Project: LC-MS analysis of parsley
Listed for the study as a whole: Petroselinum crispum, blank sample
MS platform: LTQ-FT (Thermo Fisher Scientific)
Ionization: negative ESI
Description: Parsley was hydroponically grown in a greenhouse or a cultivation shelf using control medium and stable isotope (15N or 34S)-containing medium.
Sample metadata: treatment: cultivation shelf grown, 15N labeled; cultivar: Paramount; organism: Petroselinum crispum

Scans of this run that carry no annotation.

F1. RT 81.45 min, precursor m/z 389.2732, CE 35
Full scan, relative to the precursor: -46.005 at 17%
171.1133 [34], 187.1287 [21], 205.0951 [44], 343.3146 [33], 371.2977 [999]
372.4019 [183], 373.3438 [113]

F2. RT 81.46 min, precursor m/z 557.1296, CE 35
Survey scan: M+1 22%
471.3140 [36], 473.0190 [26], 511.4792 [60], 513.2214 [999], 538.7407 [72]
539.5293 [103]

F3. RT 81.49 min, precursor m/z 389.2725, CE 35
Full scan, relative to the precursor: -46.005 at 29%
171.0214 [38], 191.1490 [21], 205.0428 [92], 343.2228 [43], 371.3163 [999]
372.2953 [131], 373.2685 [117]

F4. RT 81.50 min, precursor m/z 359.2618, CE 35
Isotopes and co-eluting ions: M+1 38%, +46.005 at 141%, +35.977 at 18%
341.2811 [999], 343.3853 [65]

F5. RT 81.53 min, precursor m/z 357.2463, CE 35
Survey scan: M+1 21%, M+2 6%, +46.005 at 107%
341.2672 [999], 343.1855 [56]

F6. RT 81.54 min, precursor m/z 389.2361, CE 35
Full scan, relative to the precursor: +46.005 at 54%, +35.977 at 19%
158.9736 [31], 171.1317 [60], 187.0531 [35], 190.9698 [22], 205.1066 [57]
343.2360 [62], 371.3109 [999], 372.4064 [188], 373.3733 [103]

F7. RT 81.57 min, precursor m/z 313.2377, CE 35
169.1421 [61], 183.2162 [40], 197.1691 [88], 199.0754 [51], 229.2019 [78]
249.2653 [91], 253.2709 [113], 255.2225 [41], 267.3035 [550], 269.1633 [571]
276.9092 [45], 285.2403 [61], 295.2860 [999], 297.2250 [207]

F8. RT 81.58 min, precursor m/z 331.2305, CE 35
285.0768 [35], 313.2814 [999], 315.2605 [22]

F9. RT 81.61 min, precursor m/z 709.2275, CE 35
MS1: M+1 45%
332.0750 [23], 471.3252 [999], 477.4905 [37], 514.6732 [56], 515.2803 [738]
537.3061 [21], 545.4257 [42], 569.3391 [22], 586.7767 [28], 665.2106 [43]
675.3198 [22], 676.6779 [48], 677.4519 [22], 690.3810 [24]

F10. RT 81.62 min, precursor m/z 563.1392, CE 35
269.0798 [999], 311.1567 [22], 413.1899 [26], 431.1480 [138], 443.2974 [42]

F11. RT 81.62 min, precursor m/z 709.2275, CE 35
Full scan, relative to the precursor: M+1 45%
378.1326 [60], 397.0212 [45], 405.6989 [45], 447.4047 [98], 471.2292 [999]
472.2155 [999], 515.1803 [886], 516.1976 [471], 531.4499 [74], 553.3102 [46]
579.1076 [54], 671.0289 [52], 691.3199 [335], 692.4080 [77]

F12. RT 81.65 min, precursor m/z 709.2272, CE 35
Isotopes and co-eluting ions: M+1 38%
471.3286 [999], 514.6635 [92], 515.2682 [554], 690.9871 [34]

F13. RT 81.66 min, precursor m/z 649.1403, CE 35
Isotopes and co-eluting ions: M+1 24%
275.2749 [25], 279.1437 [45], 383.1747 [56], 491.3829 [31], 513.4055 [39]
546.3143 [31], 551.5649 [87], 566.9942 [24], 573.3255 [53], 588.1697 [32]
589.0644 [45], 605.3196 [999], 630.8445 [46], 631.6942 [120]

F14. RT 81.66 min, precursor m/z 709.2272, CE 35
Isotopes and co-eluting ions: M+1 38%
341.4190 [24], 443.1765 [24], 471.3010 [845], 472.3833 [800], 515.0691 [811]
516.2132 [999], 543.7454 [34], 632.2709 [64], 642.0431 [22], 663.0899 [49]
663.9815 [28], 666.8917 [32], 691.3917 [65]

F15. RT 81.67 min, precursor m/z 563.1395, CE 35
269.0615 [999], 311.1738 [56], 431.2399 [201], 443.2886 [53], 516.1855 [23]
545.0718 [22]

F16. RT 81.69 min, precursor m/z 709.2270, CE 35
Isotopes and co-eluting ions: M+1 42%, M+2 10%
456.2549 [23], 471.3273 [999], 515.0825 [859], 676.4981 [21], 691.4742 [41]

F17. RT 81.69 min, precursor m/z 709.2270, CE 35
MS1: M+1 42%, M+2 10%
471.2791 [999], 472.3304 [844], 477.2178 [39], 515.0633 [816], 516.1770 [853]
546.4088 [38], 691.9380 [89]

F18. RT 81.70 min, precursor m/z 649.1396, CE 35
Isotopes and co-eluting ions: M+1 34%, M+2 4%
280.2462 [58], 311.3659 [24], 447.2166 [54], 465.0720 [31], 466.1006 [27]
481.3561 [79], 505.4966 [23], 531.3808 [52], 586.1365 [49], 605.2316 [999]
621.5717 [34], 631.4781 [51], 635.0875 [33], 644.8730 [24]

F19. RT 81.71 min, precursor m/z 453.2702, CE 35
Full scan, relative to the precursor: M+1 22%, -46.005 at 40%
407.3523 [999], 435.1623 [64]

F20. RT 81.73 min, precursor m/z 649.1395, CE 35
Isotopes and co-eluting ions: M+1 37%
357.1544 [51], 392.9755 [36], 395.4764 [27], 434.2936 [104], 463.3499 [26]
495.4083 [27], 516.6041 [24], 585.2035 [73], 589.3303 [55], 603.4018 [168]
605.1465 [999], 616.5187 [38], 630.4250 [40], 631.0840 [36]

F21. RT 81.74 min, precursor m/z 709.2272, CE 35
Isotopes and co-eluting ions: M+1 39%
254.9838 [58], 279.3123 [72], 456.8752 [44], 471.4344 [330], 472.3297 [916]
473.3502 [716], 515.2130 [246], 516.0989 [479], 517.0815 [999], 529.5524 [60]
597.3732 [40], 646.3981 [44], 674.5716 [70], 693.2466 [131]

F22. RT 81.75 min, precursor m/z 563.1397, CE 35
269.1161 [999], 311.1550 [35], 431.3074 [150], 443.2472 [37]

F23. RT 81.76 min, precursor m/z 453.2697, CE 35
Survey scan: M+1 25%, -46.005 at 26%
407.4331 [999], 435.1827 [75]

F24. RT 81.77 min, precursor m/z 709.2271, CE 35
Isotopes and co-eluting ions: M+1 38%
279.1369 [42], 321.1942 [32], 471.3469 [391], 472.2514 [999], 473.3154 [639]
515.1208 [465], 516.2297 [615], 517.1460 [391], 595.7422 [24], 660.7922 [46]
664.7285 [37], 675.0775 [69], 692.6012 [36], 693.7958 [50]

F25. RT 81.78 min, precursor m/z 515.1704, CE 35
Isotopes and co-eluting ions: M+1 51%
193.0726 [736], 269.1617 [35], 276.9925 [37], 282.2100 [61], 309.1968 [67]
335.2302 [185], 399.6827 [33], 456.2792 [261], 457.9163 [81], 471.2185 [999]
483.2188 [126], 487.2302 [123], 497.1953 [191], 497.8403 [74]

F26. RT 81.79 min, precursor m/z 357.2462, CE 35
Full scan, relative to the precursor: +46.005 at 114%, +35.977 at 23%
185.1750 [27], 201.0975 [27], 215.1216 [28], 227.2515 [28], 229.1225 [26]
243.2405 [68], 255.2930 [34], 257.1862 [24], 271.3183 [39], 297.3594 [56]
313.0695 [80], 323.3042 [165], 339.2928 [999], 341.2078 [109]

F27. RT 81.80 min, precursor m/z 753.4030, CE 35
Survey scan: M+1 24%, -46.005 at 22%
345.2648 [280], 411.3153 [125], 530.5120 [260], 565.5429 [107], 575.4435 [304]
659.0759 [145], 686.0347 [141], 691.2939 [173], 707.0833 [999], 707.6909 [175]
709.4691 [248], 717.4037 [135], 725.5995 [238], 735.4065 [514]

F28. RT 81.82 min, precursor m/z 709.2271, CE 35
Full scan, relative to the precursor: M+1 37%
279.3026 [38], 293.3257 [41], 341.2475 [24], 343.9065 [21], 471.3248 [346]
472.2980 [999], 473.3557 [599], 497.1619 [25], 515.1718 [246], 516.0736 [652]
517.0744 [434], 667.2563 [62], 692.5429 [36], 693.5161 [38]

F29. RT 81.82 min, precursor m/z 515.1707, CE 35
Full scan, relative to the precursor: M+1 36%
193.0635 [298], 278.2944 [50], 291.9327 [37], 401.2029 [33], 438.1027 [79]
456.2592 [75], 469.3246 [164], 471.3902 [999], 473.4477 [32], 479.2052 [42]
483.1835 [122], 487.4825 [55], 496.3701 [189], 497.3810 [171]

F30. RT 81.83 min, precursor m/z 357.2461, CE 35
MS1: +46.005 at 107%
199.0531 [29], 241.2451 [39], 243.1602 [73], 257.1122 [39], 269.0861 [28]
271.1934 [49], 285.2854 [46], 297.3066 [27], 299.2631 [55], 313.2547 [32]
321.3093 [25], 323.2739 [145], 339.2784 [999], 341.3061 [125]

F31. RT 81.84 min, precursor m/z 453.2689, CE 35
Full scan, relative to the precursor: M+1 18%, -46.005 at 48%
407.3258 [999], 435.1427 [33]

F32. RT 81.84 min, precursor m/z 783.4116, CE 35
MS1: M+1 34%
237.0656 [528], 249.2926 [681], 253.2379 [203], 489.2888 [82], 497.8887 [65]
517.3876 [430], 708.5567 [153], 718.8802 [130], 737.3076 [95], 739.5701 [308]
745.3237 [54], 749.4739 [999], 764.6526 [155], 765.6104 [128]

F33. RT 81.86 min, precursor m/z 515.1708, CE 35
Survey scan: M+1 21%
193.0716 [699], 292.2319 [64], 307.0198 [66], 309.3171 [56], 349.4163 [65]
387.3726 [62], 431.3085 [77], 456.3307 [92], 469.1869 [173], 471.3074 [999]
483.4127 [96], 493.5399 [100], 497.1292 [85], 498.8273 [66]

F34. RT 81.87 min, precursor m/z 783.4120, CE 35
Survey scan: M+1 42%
237.2209 [271], 249.1681 [247], 253.1108 [83], 469.3840 [51], 471.2780 [125]
499.4680 [109], 616.6504 [64], 653.2333 [43], 719.4437 [47], 739.6594 [235]
749.5963 [999], 754.3160 [44], 765.1198 [47], 779.8637 [51]

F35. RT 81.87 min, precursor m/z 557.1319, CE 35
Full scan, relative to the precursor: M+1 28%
228.1760 [128], 268.0906 [94], 338.2967 [64], 396.1317 [39], 456.1764 [58]
469.4373 [73], 471.2721 [41], 483.4630 [44], 485.2350 [54], 509.3555 [44]
510.9755 [76], 513.1483 [999], 514.4713 [53], 539.5048 [92]

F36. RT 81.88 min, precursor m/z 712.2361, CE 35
371.2855 [221], 383.6514 [205], 445.1988 [204], 459.2852 [370], 472.3862 [605]
473.3508 [261], 474.3488 [376], 515.5851 [350], 517.1474 [999], 518.2693 [665]
625.3228 [210], 667.3901 [186], 690.3474 [179], 694.5789 [442]

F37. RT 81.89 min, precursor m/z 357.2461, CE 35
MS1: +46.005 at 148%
215.2155 [27], 229.1503 [58], 243.2015 [47], 255.0863 [30], 257.1768 [47]
269.1781 [33], 273.0623 [29], 285.2220 [54], 299.2413 [29], 310.9671 [30]
313.2987 [28], 315.0573 [27], 323.3329 [276], 339.2822 [999]

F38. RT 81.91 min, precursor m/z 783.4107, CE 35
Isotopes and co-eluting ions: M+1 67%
237.2481 [204], 249.2184 [154], 291.2722 [70], 473.1671 [75], 517.3976 [74]
629.9406 [52], 695.6523 [112], 737.0622 [64], 739.6731 [223], 740.8179 [48]
749.4745 [999], 760.9969 [67], 765.7272 [170], 767.7490 [55]

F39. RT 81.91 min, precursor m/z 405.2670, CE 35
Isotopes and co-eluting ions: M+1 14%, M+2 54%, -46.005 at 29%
221.0710 [49], 250.9989 [36], 259.3154 [41], 269.1873 [57], 313.3137 [95]
337.1620 [39], 341.3705 [403], 359.2567 [999], 361.0081 [108], 365.2755 [28]
369.2086 [53], 387.3396 [727], 388.4604 [67], 390.9828 [45]

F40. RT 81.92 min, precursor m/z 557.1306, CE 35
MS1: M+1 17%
301.1051 [61], 341.1195 [46], 349.1619 [48], 410.2594 [44], 439.3463 [45]
452.9410 [50], 471.2081 [63], 497.3572 [69], 512.2172 [54], 513.2971 [999]
519.4641 [67], 538.2619 [139], 539.5939 [83], 554.5379 [56]

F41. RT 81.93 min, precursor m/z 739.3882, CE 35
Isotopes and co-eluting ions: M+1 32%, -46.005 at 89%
459.2421 [231], 580.2097 [346], 593.5641 [235], 613.4099 [366], 631.0508 [503]
649.3187 [167], 655.3867 [168], 678.7972 [136], 693.3647 [999], 695.7900 [246]
703.2983 [349], 721.3813 [585], 722.0013 [355], 723.8416 [164]

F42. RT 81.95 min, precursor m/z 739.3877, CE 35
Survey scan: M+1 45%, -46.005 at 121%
309.3808 [355], 319.2556 [206], 439.0332 [234], 513.1817 [229], 531.3794 [599]
537.4539 [203], 607.1212 [289], 619.6970 [573], 667.6204 [222], 671.3414 [351]
675.3685 [203], 692.7802 [731], 695.1891 [387], 721.4871 [999]

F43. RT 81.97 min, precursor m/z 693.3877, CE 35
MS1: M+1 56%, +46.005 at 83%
225.1565 [494], 249.2061 [226], 263.1771 [70], 326.7580 [88], 443.3095 [154]
461.2718 [999], 495.2174 [77], 513.4240 [97], 631.1489 [89], 647.3373 [246]
649.5348 [188], 657.6003 [129], 671.2667 [96], 675.3840 [531]

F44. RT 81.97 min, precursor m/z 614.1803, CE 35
248.7991 [302], 311.1385 [337], 317.1101 [448], 371.8137 [372], 501.2482 [805]
512.1291 [569], 514.5189 [419], 519.5971 [405], 525.4700 [999], 538.8165 [413]
566.9285 [646], 569.1970 [856], 577.2605 [336], 596.7939 [348]

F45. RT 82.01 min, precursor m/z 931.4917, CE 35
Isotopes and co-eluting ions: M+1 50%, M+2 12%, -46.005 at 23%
401.2164 [109], 431.0997 [206], 653.1701 [179], 659.3278 [141], 789.3893 [204]
859.5539 [149], 884.2753 [627], 885.6484 [162], 887.6882 [858], 894.5104 [217]
899.9042 [231], 913.9553 [999], 916.2682 [578], 925.7758 [218]

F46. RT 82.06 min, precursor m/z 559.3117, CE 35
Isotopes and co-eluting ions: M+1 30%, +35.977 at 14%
161.1388 [61], 227.7444 [42], 277.3274 [999], 413.4943 [89], 414.3972 [39]
456.4762 [50], 487.0385 [34], 513.1017 [859], 513.8953 [63], 515.4322 [158]
522.8824 [50], 523.5610 [62], 524.2023 [41], 541.4990 [113]

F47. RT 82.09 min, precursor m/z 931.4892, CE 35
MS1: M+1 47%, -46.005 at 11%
338.8579 [210], 480.9791 [375], 630.5015 [425], 643.7049 [209], 661.5117 [278]
711.1641 [999], 813.4635 [370], 844.6431 [245], 848.3600 [546], 870.8812 [273]
885.8502 [836], 887.4005 [602], 913.1844 [753], 914.3754 [687]

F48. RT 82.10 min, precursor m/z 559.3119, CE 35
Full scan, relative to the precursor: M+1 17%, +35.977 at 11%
277.3270 [999], 309.2921 [89], 343.2302 [54], 351.2034 [142], 413.2861 [319]
424.4604 [128], 499.4025 [101], 512.7242 [624], 513.3661 [721], 514.3276 [69]
515.1370 [281], 523.1389 [78], 527.2715 [48], 537.0880 [122]

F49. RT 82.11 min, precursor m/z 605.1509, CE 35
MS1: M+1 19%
269.0588 [999], 311.1683 [44], 443.1376 [66], 455.2652 [31], 473.2456 [342]
545.2611 [525], 559.3033 [37], 560.8801 [58], 563.2403 [761]

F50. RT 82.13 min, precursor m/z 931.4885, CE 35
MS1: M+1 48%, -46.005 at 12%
641.6432 [104], 709.1629 [174], 731.8475 [465], 841.0428 [302], 842.4662 [116]
847.7742 [259], 852.3765 [112], 864.0209 [307], 875.5842 [109], 885.6880 [117]
889.4451 [280], 900.7347 [130], 904.8196 [111], 914.1602 [999]

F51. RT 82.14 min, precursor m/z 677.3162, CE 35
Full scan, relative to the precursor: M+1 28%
249.2693 [966], 279.1369 [210], 383.3328 [305], 393.1971 [235], 421.7496 [126]
427.3765 [161], 451.2757 [126], 469.4406 [119], 500.8217 [154], 588.3441 [138]
609.9736 [175], 631.5345 [186], 633.2541 [234], 659.1785 [999]

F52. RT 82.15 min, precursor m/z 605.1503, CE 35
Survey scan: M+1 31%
269.0912 [999], 270.2832 [28], 311.0569 [92], 443.2310 [27], 455.1268 [26]
473.2958 [287], 545.2858 [474], 563.2574 [624], 582.7352 [20], 587.4119 [41]

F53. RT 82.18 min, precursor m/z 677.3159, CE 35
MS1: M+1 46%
249.2257 [999], 296.1080 [179], 427.2303 [304], 441.5403 [325], 481.2012 [180]
527.0640 [238], 531.4035 [426], 533.3138 [188], 559.3417 [391], 630.8848 [882]
633.3749 [487], 640.6953 [231], 658.8227 [472], 659.5471 [719]

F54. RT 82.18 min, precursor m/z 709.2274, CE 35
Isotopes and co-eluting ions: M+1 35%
293.1690 [375], 340.2704 [723], 355.2142 [411], 472.3585 [562], 473.3133 [553]
503.4052 [458], 517.1248 [573], 521.4214 [946], 535.3307 [999], 564.3894 [579]
565.3025 [299], 627.0386 [596], 666.6860 [350], 692.4118 [500]

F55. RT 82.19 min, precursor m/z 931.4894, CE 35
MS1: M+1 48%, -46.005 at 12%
319.0748 [477], 439.1421 [144], 544.0798 [608], 583.4591 [286], 601.2484 [148]
657.5367 [352], 725.8953 [187], 798.6274 [200], 828.6770 [535], 833.3771 [400]
856.8767 [862], 887.9922 [999], 909.5131 [448], 913.8173 [689]

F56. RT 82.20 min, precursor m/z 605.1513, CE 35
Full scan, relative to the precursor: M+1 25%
269.0653 [999], 310.9858 [77], 443.2285 [66], 455.1874 [23], 473.3004 [279]
545.2065 [405], 563.2394 [763]

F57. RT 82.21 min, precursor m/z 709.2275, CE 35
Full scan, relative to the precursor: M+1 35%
279.2538 [80], 332.1949 [50], 427.2122 [42], 445.0051 [39], 471.2499 [999]
514.6941 [207], 515.3039 [477], 625.4778 [61], 647.0455 [49], 664.5172 [40]
665.4787 [157], 681.3616 [43], 690.3389 [39], 691.4002 [80]

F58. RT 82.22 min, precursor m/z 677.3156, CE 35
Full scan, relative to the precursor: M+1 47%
209.2467 [161], 249.1846 [999], 293.3311 [260], 383.1920 [376], 401.4334 [220]
531.0149 [224], 539.5007 [199], 559.2662 [274], 581.0069 [157], 617.2062 [145]
631.1351 [484], 633.0014 [346], 658.7448 [290], 659.4710 [580]

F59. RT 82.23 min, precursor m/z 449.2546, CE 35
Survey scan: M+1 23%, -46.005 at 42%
280.3065 [28], 387.4648 [31], 403.1451 [26], 431.3639 [999]

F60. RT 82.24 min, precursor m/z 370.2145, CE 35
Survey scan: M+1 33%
149.0988 [144], 202.1276 [277], 203.0775 [107], 205.2091 [279], 219.1615 [99]
220.2155 [164], 228.2714 [757], 255.2183 [228], 257.1623 [99], 285.3009 [114]
342.2689 [376], 351.7250 [162], 352.4054 [999], 355.3705 [213]

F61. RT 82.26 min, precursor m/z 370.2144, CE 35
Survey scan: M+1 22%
149.0853 [276], 202.1523 [555], 203.1018 [118], 205.1736 [192], 219.1864 [152]
220.1790 [256], 227.1483 [217], 228.1782 [999], 229.2383 [113], 285.3443 [136]
326.2150 [98], 342.3387 [314], 352.3193 [936], 355.3197 [253]

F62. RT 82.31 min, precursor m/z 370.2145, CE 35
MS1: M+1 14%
149.0786 [141], 202.0714 [495], 203.0092 [152], 205.1803 [261], 220.2044 [298]
228.2134 [808], 229.1769 [182], 255.2610 [158], 285.1712 [120], 326.2355 [88]
342.4020 [350], 351.3138 [182], 352.2927 [999], 355.3332 [186]

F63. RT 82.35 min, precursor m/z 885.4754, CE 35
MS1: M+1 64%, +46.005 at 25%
307.3021 [109], 453.3140 [999]

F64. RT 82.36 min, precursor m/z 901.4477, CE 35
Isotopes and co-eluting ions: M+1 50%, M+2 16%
323.0851 [44], 469.3645 [999], 755.4990 [25]

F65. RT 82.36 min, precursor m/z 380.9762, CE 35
118.8922 [374], 169.0584 [999], 199.0683 [187], 213.2328 [169], 231.0248 [485]
319.3000 [274], 321.1038 [247], 334.9777 [257], 335.7622 [161], 337.2075 [223]
339.1471 [286], 353.3017 [343], 362.2196 [720], 363.4010 [996]

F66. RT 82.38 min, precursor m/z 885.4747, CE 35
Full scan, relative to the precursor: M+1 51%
307.2750 [66], 453.4110 [999]

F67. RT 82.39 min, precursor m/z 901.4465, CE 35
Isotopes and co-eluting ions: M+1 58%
321.2169 [32], 323.3099 [33], 469.2534 [999]

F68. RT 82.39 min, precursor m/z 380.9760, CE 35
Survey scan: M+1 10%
118.9740 [842], 168.9716 [664], 231.0325 [999], 249.2795 [336], 313.2232 [225]
321.1412 [225], 322.2408 [119], 335.0814 [119], 336.1454 [138], 337.3210 [278]
345.7310 [235], 361.1739 [185], 362.7215 [437], 363.3966 [115]

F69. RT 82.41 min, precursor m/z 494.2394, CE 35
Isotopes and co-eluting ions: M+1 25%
225.9007 [82], 288.0438 [165], 303.1511 [90], 348.2011 [143], 398.0432 [117]
404.3816 [92], 424.4710 [104], 431.4594 [999], 447.9028 [82], 451.7238 [221]
456.1936 [496], 457.4212 [125], 458.1669 [554], 476.4551 [428]

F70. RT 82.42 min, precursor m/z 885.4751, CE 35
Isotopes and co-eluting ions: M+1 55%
307.3550 [37], 453.3673 [999]

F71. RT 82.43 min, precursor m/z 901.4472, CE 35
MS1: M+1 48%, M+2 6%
321.2586 [21], 323.2499 [29], 469.2767 [999], 755.6508 [40]

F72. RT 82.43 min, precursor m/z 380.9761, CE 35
118.9641 [788], 169.0246 [627], 231.0303 [999], 249.1372 [223], 293.2018 [140]
310.3286 [118], 321.2564 [402], 337.4059 [526], 339.1804 [177], 353.2263 [255]
354.3185 [86], 360.9649 [357], 362.1470 [236], 363.3606 [380]

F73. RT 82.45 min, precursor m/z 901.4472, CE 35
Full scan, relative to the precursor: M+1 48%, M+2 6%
323.1410 [31], 439.4402 [21], 469.3077 [999], 470.3632 [347], 756.5722 [29]

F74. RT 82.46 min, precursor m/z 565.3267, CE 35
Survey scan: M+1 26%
279.2051 [30], 505.3303 [999]

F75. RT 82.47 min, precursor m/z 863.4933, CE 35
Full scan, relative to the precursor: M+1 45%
456.6918 [251], 475.2388 [285], 521.3015 [513], 571.2493 [208], 678.4266 [297]
687.6348 [185], 721.4373 [272], 772.5318 [180], 789.5156 [261], 819.4915 [999]
829.1962 [247], 831.6351 [185], 846.7917 [386], 847.7485 [233]

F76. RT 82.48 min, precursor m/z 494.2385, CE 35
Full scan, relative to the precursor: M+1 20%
255.3135 [180], 348.0575 [170], 349.4058 [103], 357.3682 [87], 377.3801 [78]
431.3266 [999], 447.8978 [160], 450.4562 [137], 451.4122 [223], 457.7099 [175]
458.3217 [172], 459.3351 [127], 475.8290 [499], 476.4856 [240]

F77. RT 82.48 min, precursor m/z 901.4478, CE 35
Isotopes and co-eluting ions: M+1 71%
321.1407 [63], 323.2343 [55], 469.2512 [999], 470.2502 [642], 755.5082 [31]
756.4876 [27], 829.4078 [24], 860.0728 [21]

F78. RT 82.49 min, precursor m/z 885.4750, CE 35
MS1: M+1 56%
307.3664 [89], 308.3668 [28], 409.9178 [31], 453.3148 [999], 454.4578 [473]
846.1890 [24]

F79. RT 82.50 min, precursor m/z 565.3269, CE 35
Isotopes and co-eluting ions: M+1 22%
279.2685 [29], 505.3343 [999]

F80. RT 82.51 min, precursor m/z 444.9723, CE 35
381.0696 [999], 427.4184 [21]

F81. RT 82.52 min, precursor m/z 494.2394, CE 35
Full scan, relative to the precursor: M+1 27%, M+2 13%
256.2875 [68], 295.2943 [83], 345.3194 [134], 431.4637 [999], 436.2244 [85]
448.3655 [79], 450.3684 [261], 451.4072 [65], 456.4278 [102], 458.1947 [100]
475.4074 [116], 476.2459 [344], 477.4611 [124], 479.2542 [133]

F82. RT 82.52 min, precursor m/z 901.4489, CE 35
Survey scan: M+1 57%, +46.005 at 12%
323.2148 [105], 469.2636 [999], 470.3267 [785], 756.3343 [71], 884.0386 [26]

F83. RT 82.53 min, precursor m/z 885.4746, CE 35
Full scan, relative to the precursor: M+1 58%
305.0078 [64], 307.2293 [53], 308.2399 [43], 370.0031 [29], 453.3356 [999]
454.3957 [592], 723.5553 [20], 739.9415 [26]

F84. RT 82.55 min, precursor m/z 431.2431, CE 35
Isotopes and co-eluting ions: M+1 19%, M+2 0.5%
144.9529 [999], 163.0151 [25], 285.2278 [66]

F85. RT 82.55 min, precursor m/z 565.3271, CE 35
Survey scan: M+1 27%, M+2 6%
505.3272 [999]

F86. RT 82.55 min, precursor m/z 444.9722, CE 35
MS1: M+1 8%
381.1302 [999]

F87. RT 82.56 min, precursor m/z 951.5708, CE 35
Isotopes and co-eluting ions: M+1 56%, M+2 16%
285.0761 [25], 431.4149 [999], 505.4011 [371], 621.5997 [21], 777.8280 [22]
804.9979 [36], 807.0645 [21], 867.5157 [29], 875.7087 [23], 889.1277 [37]
891.9119 [68], 933.3630 [49]

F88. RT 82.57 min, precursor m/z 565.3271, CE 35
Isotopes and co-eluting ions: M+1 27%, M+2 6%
505.6013 [232], 506.4474 [999]

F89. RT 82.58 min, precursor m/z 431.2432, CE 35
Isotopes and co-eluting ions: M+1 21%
144.9391 [999], 162.9533 [46], 285.3165 [90]

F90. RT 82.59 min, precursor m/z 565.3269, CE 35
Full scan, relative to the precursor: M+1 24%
505.5370 [250], 506.3584 [999]

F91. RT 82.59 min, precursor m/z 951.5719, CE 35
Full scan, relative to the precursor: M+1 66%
279.2004 [44], 285.2335 [28], 403.7106 [26], 431.3670 [999], 505.3896 [357]
621.0801 [23], 622.4501 [20], 835.9070 [54], 863.8459 [32], 907.4474 [21]
